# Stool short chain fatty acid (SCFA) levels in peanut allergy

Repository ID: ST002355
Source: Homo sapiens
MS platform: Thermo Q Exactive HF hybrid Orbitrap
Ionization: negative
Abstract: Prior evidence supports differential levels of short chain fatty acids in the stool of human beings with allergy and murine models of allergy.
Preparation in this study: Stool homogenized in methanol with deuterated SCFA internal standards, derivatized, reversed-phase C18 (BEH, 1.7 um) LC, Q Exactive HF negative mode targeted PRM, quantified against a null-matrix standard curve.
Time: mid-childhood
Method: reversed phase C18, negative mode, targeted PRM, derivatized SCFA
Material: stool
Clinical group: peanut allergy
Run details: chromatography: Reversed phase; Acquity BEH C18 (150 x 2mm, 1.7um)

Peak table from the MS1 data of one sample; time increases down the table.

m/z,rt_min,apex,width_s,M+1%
236.9955,9.73,6.6e3,2,-
171.8310,9.74,3.8e4,3,-
248.9964,9.74,3.8e4,33,-
204.9889,9.74,7.7e3,3,-
166.9072,9.74,7.4e3,2,-
274.9963,9.74,3.5e4,23,-
176.9515,9.74,8.1e3,2,-
260.0045,9.74,7.5e3,3,-
466.9975,9.74,7.0e3,4,-
290.9915,9.75,1.2e4,15,-
313.0321,9.75,1.1e4,39,-
498.2900,9.75,8.4e3,1,-
243.9469,9.75,7.4e3,5,-
429.0008,9.75,7.1e3,4,-
337.0135,9.75,3.2e4,30,-
360.1729,9.75,7.6e3,1,-
314.8743,9.75,6.8e3,3,-
409.0307,9.75,7.6e3,3,-
461.0072,9.75,6.8e3,5,-
162.8383,9.75,6.8e3,3,-
450.2251,9.76,2.5e4,3,-
496.2307,9.76,9.9e3,2,-
299.0526,9.76,7.6e3,14,-
259.8562,9.76,7.6e3,5,-
228.9027,9.76,9.7e3,4,-
196.9465,9.77,8.9e3,4,-
445.0121,9.77,8.3e3,5,-
407.0351,9.77,7.5e3,4,-
186.9983,9.77,6.1e3,3,-
287.0165,9.77,1.9e4,19,-
282.0920,9.77,1.1e4,3,-
214.9936,9.77,7.4e3,6,-
427.0213,9.77,7.4e3,5,-
257.0220,9.77,7.0e3,4,-
267.9090,9.78,7.9e3,5,-
275.0125,9.78,7.5e3,4,-
265.0671,9.78,7.3e3,5,-
176.9515,9.78,7.3e3,2,-
207.0047,9.78,7.2e3,4,-
174.9980,9.78,1.8e4,3,-
